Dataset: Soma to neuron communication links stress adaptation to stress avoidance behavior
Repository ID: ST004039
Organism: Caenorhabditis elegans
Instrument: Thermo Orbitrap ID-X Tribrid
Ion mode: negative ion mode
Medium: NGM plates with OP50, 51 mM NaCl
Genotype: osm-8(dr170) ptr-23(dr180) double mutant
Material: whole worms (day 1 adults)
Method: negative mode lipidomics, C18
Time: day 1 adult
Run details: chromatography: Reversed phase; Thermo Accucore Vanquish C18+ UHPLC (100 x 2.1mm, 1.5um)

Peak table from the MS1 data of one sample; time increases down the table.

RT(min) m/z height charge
7.21 409.296 4.4e4 -
7.24 507.366 2.8e5 -
7.24 693.450 2.1e5 -
7.24 423.384 1.9e5 -
7.24 397.332 1.5e5 -
7.24 517.229 7.7e4 -
7.24 657.509 7.6e4 -
7.24 387.275 6.3e4 -
7.24 447.187 6.2e4 -
7.24 682.445 5.8e4 -
7.24 474.286 5.4e4 -
7.24 874.557 5.4e4 -
7.24 457.317 5.1e4 -
7.26 968.562 3.5e5 1
7.26 270.252 4.8e4 -
7.26 289.998 4.5e4 -
7.26 297.097 4.5e4 -
7.29 858.585 1.0e5 -
7.29 368.317 9.4e4 -
7.29 886.502 6.4e4 -
7.29 573.291 4.8e4 -
7.31 872.544 1.2e5 1
7.31 889.534 9.9e4 1
7.31 862.515 6.6e4 -
7.31 1050.565 5.3e4 -
7.34 786.507 1.2e5 1
7.34 471.332 4.4e4 -
7.36 583.189 5.2e4 -
7.36 302.169 5.1e4 -
7.39 683.429 2.0e5 -
7.39 776.550 1.0e5 -
7.39 421.244 6.7e4 -
7.41 786.528 3.3e5 1
7.41 963.520 1.5e5 -
7.41 457.426 1.1e5 -
7.44 892.531 1.6e5 1
7.44 583.458 8.9e4 -
7.44 314.010 7.2e4 -
7.44 433.171 4.6e4 -
7.46 760.513 1.7e5 1
7.46 758.533 1.1e5 -
7.46 748.513 6.5e4 -
7.49 301.093 4.9e4 -
7.54 720.460 2.0e5 1
7.54 918.547 1.7e5 1
7.54 839.553 9.3e4 -
7.54 448.227 4.5e4 -
7.57 273.978 5.2e4 -
7.57 589.286 5.1e4 -
7.57 898.580 4.3e4 -
7.59 757.481 2.8e5 -
7.59 427.270 6.1e4 -
7.59 290.133 5.1e4 -
7.59 437.363 4.6e4 -
7.62 910.580 1.0e5 1
7.62 559.348 5.9e4 -
7.62 565.286 5.2e4 -
7.62 603.338 5.0e4 -
7.64 415.197 1.8e5 -
7.64 473.274 9.7e4 -
7.64 812.522 8.4e4 -
7.64 390.185 7.9e4 -
7.64 591.339 5.9e4 -
7.64 477.307 4.8e4 -
7.64 321.192 4.8e4 -
7.64 381.264 4.4e4 -
7.64 439.306 4.4e4 -
7.67 872.544 1.4e5 1
7.67 260.122 1.2e5 -
7.67 545.296 7.9e4 -
7.67 889.534 7.8e4 -
7.67 577.323 5.3e4 -
7.67 409.332 5.1e4 -
7.67 416.237 5.0e4 -
7.67 513.270 4.9e4 -
7.67 453.358 4.7e4 -
7.69 968.562 3.0e5 1
7.69 763.454 7.6e4 -
7.69 457.317 6.9e4 -
7.69 432.953 5.4e4 -
7.69 658.444 5.0e4 -
7.69 587.307 4.8e4 -
7.69 603.302 4.6e4 -
7.69 376.205 4.6e4 -
7.72 764.486 6.3e4 -
7.72 253.181 4.7e4 -
7.74 758.533 8.8e4 -
7.74 869.517 6.4e4 -
7.77 780.518 1.6e5 1
7.79 711.447 2.3e5 1
7.79 790.502 1.0e5 -
7.79 748.513 8.6e4 -
7.82 778.502 5.0e4 -
7.85 762.507 7.1e4 -
7.85 445.171 5.1e4 -
7.85 707.465 4.7e4 -
7.85 309.134 4.4e4 -
7.87 309.280 4.6e4 -
7.87 1026.565 4.6e4 -
7.90 383.316 4.6e4 -
7.92 719.465 3.7e5 1
7.92 850.559 3.6e5 1
7.92 944.562 3.4e5 1
7.92 733.481 1.1e5 -
7.92 865.534 9.2e4 1
7.92 744.518 5.1e4 -
7.92 838.515 4.9e4 -
7.95 865.568 3.8e5 1
7.95 869.517 2.0e5 1
7.95 737.463 1.2e5 1
7.95 537.488 6.2e4 -
7.95 281.176 5.4e4 -
7.95 443.301 5.2e4 -
7.95 469.244 4.8e4 -
7.97 403.233 1.7e5 -
7.97 812.522 1.3e5 -
7.97 575.307 8.1e4 -
7.97 389.254 4.9e4 -
7.97 254.221 4.3e4 -
7.97 344.179 4.3e4 -
8.00 507.478 1.2e5 -
8.00 515.286 9.8e4 -
8.00 415.306 4.9e4 -
8.00 497.384 4.8e4 -
8.00 399.311 4.5e4 -
8.02 848.544 1.5e5 1
8.02 323.150 5.6e4 -
8.02 499.364 4.4e4 -
8.02 477.306 4.4e4 -
8.02 485.348 4.4e4 -
8.02 513.307 4.3e4 -
8.05 696.460 1.1e5 -
8.05 473.202 5.7e4 -
8.05 295.155 4.8e4 -
8.05 499.327 4.4e4 -
8.05 473.311 4.3e4 -
8.07 794.497 3.7e5 1
8.07 810.528 1.1e5 -
8.07 485.239 8.3e4 -
8.07 353.269 8.3e4 -
8.07 499.291 6.4e4 -
8.07 273.978 5.4e4 -
8.07 427.343 4.9e4 -
8.07 448.227 4.7e4 -
8.07 527.286 4.4e4 -
8.10 409.332 6.5e4 -
8.10 559.349 5.6e4 -
8.10 883.533 5.0e4 -
8.10 258.143 4.6e4 -
8.12 439.379 2.6e5 1
8.12 906.547 2.6e5 1
8.12 827.518 5.3e4 -
8.15 734.476 2.6e5 1
8.18 784.491 3.8e5 1
8.18 393.298 2.5e5 1
8.18 684.460 9.5e4 -
8.18 894.547 9.2e4 -
8.18 257.240 6.0e4 -
8.18 549.255 4.3e4 -
8.18 402.221 4.3e4 -
8.20 763.560 9.5e4 -
8.20 714.507 7.1e4 -
8.25 777.470 2.6e5 1
8.25 782.533 5.2e4 -
8.25 327.108 4.4e4 -
8.25 481.229 4.3e4 -
8.28 439.415 2.3e5 1
8.28 780.518 6.6e4 -
8.30 821.589 2.6e5 1
8.30 722.476 1.7e5 1
8.30 920.562 1.5e5 1
8.30 761.494 1.2e5 -
8.30 437.239 4.9e4 -
8.33 882.546 6.1e4 -
8.35 759.598 1.4e5 1
8.35 778.502 9.6e4 -
8.35 672.460 9.2e4 -
8.35 646.444 4.5e4 -
8.38 788.523 2.3e5 1
8.38 759.497 7.1e4 -
8.38 479.250 4.6e4 -
8.38 577.323 4.6e4 -
8.38 575.271 4.6e4 -
8.38 367.176 4.3e4 -
8.40 418.216 8.5e4 -
8.40 695.465 7.4e4 -
8.43 750.507 2.3e5 1
8.43 876.575 1.8e5 1
8.43 577.233 1.8e5 1
8.43 707.465 1.6e5 1
8.43 637.254 1.6e5 -
8.43 415.306 4.9e4 -
8.45 970.577 2.9e5 1
8.45 684.460 2.7e5 1
8.45 891.550 6.1e4 -
8.45 483.332 5.9e4 -
8.45 478.237 5.2e4 -
8.45 274.101 5.2e4 -
8.45 439.306 4.9e4 -
8.48 874.559 1.5e5 1
8.51 762.528 3.9e5 1
8.51 573.291 5.2e4 -
8.51 290.132 4.9e4 -
8.51 381.191 4.4e4 -
8.51 270.215 4.4e4 -
8.53 758.533 1.9e5 1
8.53 313.078 1.9e5 -
8.53 841.569 6.8e4 -
8.53 391.233 6.0e4 -
8.53 297.047 5.4e4 -
8.53 432.953 4.9e4 -
8.56 385.259 1.1e5 -
8.56 469.390 1.0e5 -
8.56 797.516 7.2e4 -
8.56 786.507 6.6e4 -
8.58 883.531 2.2e5 1
8.58 770.496 6.8e4 -
8.58 396.218 6.5e4 -
8.61 648.445 1.3e5 -
8.63 672.460 2.0e5 1
8.63 796.512 1.3e5 -
8.63 882.547 9.8e4 -
8.63 302.169 4.6e4 -
8.66 839.440 1.8e5 1
8.66 575.270 4.8e4 -
8.66 563.271 4.7e4 -
8.68 684.460 1.2e5 -
8.68 721.481 1.1e5 -
8.68 671.465 6.2e4 -
8.68 577.286 4.3e4 -
8.71 437.239 4.4e4 -
8.73 603.302 4.4e4 -
8.76 479.374 1.0e5 -
8.76 545.333 5.8e4 -
8.76 284.122 5.1e4 -
8.76 376.169 5.1e4 -
8.76 467.337 5.0e4 -
8.76 429.322 4.4e4 -
8.78 859.533 1.8e5 1
8.78 759.497 7.4e4 -
8.78 257.212 6.4e4 -
8.78 415.161 5.0e4 -
8.78 520.284 4.8e4 -
8.78 527.286 4.3e4 -
8.81 577.233 2.9e5 1
8.81 637.254 2.3e5 1
8.81 409.295 6.5e4 -
8.81 645.295 6.4e4 -
8.83 933.566 1.4e5 1
8.83 814.538 1.2e5 1
8.83 367.358 8.8e4 -
8.83 853.534 6.3e4 -
8.83 480.377 4.6e4 -
8.83 573.291 4.5e4 -
8.86 836.544 1.6e5 1
8.86 339.145 8.6e4 -
8.86 515.322 7.8e4 -
8.86 389.254 5.3e4 -
8.86 453.358 4.8e4 -
8.89 469.389 2.6e5 1
8.89 776.519 9.7e4 -
8.89 281.103 5.0e4 -
8.89 534.300 4.7e4 -
8.89 367.176 4.5e4 -
8.91 932.562 2.2e5 -
8.91 822.528 7.7e4 -
8.91 455.265 6.4e4 -
8.91 764.522 5.6e4 -
8.91 559.348 5.3e4 -
8.91 273.978 5.1e4 -
8.94 760.549 2.8e5 1
8.94 561.291 7.0e4 -
8.94 970.578 6.4e4 -
8.94 587.307 4.6e4 -
8.94 471.332 4.5e4 -
8.96 750.528 2.8e5 1
8.96 722.476 2.7e5 1
8.96 870.546 7.9e4 -
9.01 365.267 8.3e4 -
9.01 671.465 7.1e4 -
9.04 808.512 2.5e5 1
9.04 784.512 1.0e5 -
9.06 746.497 1.8e5 1
9.06 709.481 1.3e5 -
9.06 947.581 7.9e4 -
9.06 397.296 6.5e4 -
9.06 395.192 5.5e4 -
9.06 362.190 5.0e4 -
9.09 758.533 7.0e4 -
9.09 469.317 4.5e4 -
9.09 868.509 4.3e4 -
9.11 721.481 1.7e5 -
9.11 908.562 1.6e5 1
9.11 633.348 4.8e4 -
9.11 258.143 4.7e4 -
9.14 408.348 1.0e5 -
9.14 337.236 4.8e4 -
9.14 517.229 4.6e4 -
9.14 794.497 4.5e4 -
9.19 896.562 1.3e5 1
9.19 790.537 8.9e4 -
9.19 301.093 4.9e4 -
9.22 776.522 2.9e5 1
9.22 752.523 6.3e4 -
9.22 455.374 5.4e4 -
9.22 309.280 5.2e4 -
9.22 509.260 4.7e4 -
9.22 492.253 4.7e4 -
9.22 483.369 4.4e4 -
9.24 627.520 3.1e5 1
9.24 965.536 2.2e5 1
9.24 443.192 7.7e4 -
9.24 447.187 7.4e4 -
9.24 280.236 6.0e4 -
9.24 289.093 5.6e4 -
9.24 267.160 5.0e4 -
9.24 416.237 4.8e4 -
9.24 513.306 4.6e4 -
9.24 302.169 4.6e4 -
9.27 411.384 2.8e5 1
9.27 768.517 8.8e4 -
9.27 531.244 7.2e4 -
9.27 334.159 5.1e4 -
9.27 551.271 5.0e4 -
9.27 261.171 4.9e4 -
9.27 477.306 4.9e4 -
9.27 557.296 4.8e4 -
9.27 328.257 4.7e4 -
9.27 401.290 4.4e4 -
9.29 735.496 2.5e5 -
9.29 591.302 7.0e4 -
9.29 416.200 5.5e4 -
9.29 796.512 4.7e4 -
9.29 435.187 4.6e4 -
9.32 298.247 1.1e5 -
9.32 407.314 7.9e4 -
9.32 415.270 6.9e4 -
9.32 637.254 6.1e4 -
9.32 867.550 5.7e4 -
9.32 257.239 5.6e4 -
9.32 376.205 5.0e4 -
9.32 420.232 4.7e4 -
9.32 479.249 4.6e4 -
9.34 645.497 1.2e5 -
9.34 972.593 9.2e4 -
9.34 660.460 7.5e4 -
9.34 425.363 7.1e4 -
9.34 295.228 6.7e4 -
9.34 615.520 6.5e4 -
9.34 561.328 6.2e4 -
9.34 780.517 5.4e4 -
9.37 289.998 4.7e4 -
9.39 762.507 2.7e5 1
9.39 425.290 7.2e4 -
9.39 812.544 5.5e4 -
9.39 822.528 5.2e4 -
9.39 485.348 4.6e4 -
9.39 909.565 4.5e4 -
9.42 555.383 2.3e5 1
9.42 396.348 1.1e5 -
9.42 920.562 8.4e4 -
9.42 469.353 7.1e4 -
9.42 824.543 6.0e4 -
9.42 331.212 5.7e4 -
9.42 478.237 4.6e4 -
9.42 469.280 4.5e4 -
9.44 693.473 2.1e5 1
9.44 834.528 6.7e4 -
9.44 591.338 6.0e4 -
9.44 521.260 5.3e4 -
9.47 724.491 3.2e5 1
9.47 485.457 2.9e5 1
9.47 515.249 6.9e4 -
9.47 254.220 5.2e4 -
9.47 467.337 4.6e4 -
9.49 697.480 1.2e5 -
9.49 699.480 4.5e4 -
9.49 294.179 4.3e4 -
9.52 850.559 2.7e5 1
9.52 659.466 1.5e5 1
9.52 599.446 1.1e5 -
9.52 357.264 7.2e4 -
9.52 471.332 4.4e4 -
9.54 864.617 9.0e4 -
9.54 810.527 8.2e4 -
9.54 740.523 6.9e4 -
9.54 273.978 5.1e4 -
9.57 648.460 3.4e5 1
9.57 946.577 2.8e5 1
9.57 791.486 8.1e4 -
9.57 439.306 4.3e4 -
9.60 366.337 1.1e5 -
9.60 395.316 5.8e4 -
9.62 772.512 1.6e5 1
9.62 871.532 7.7e4 -
9.65 629.536 5.1e4 -
9.65 427.342 5.0e4 -
9.65 345.119 4.5e4 -
9.67 798.528 3.1e5 1
9.67 761.580 2.1e5 1
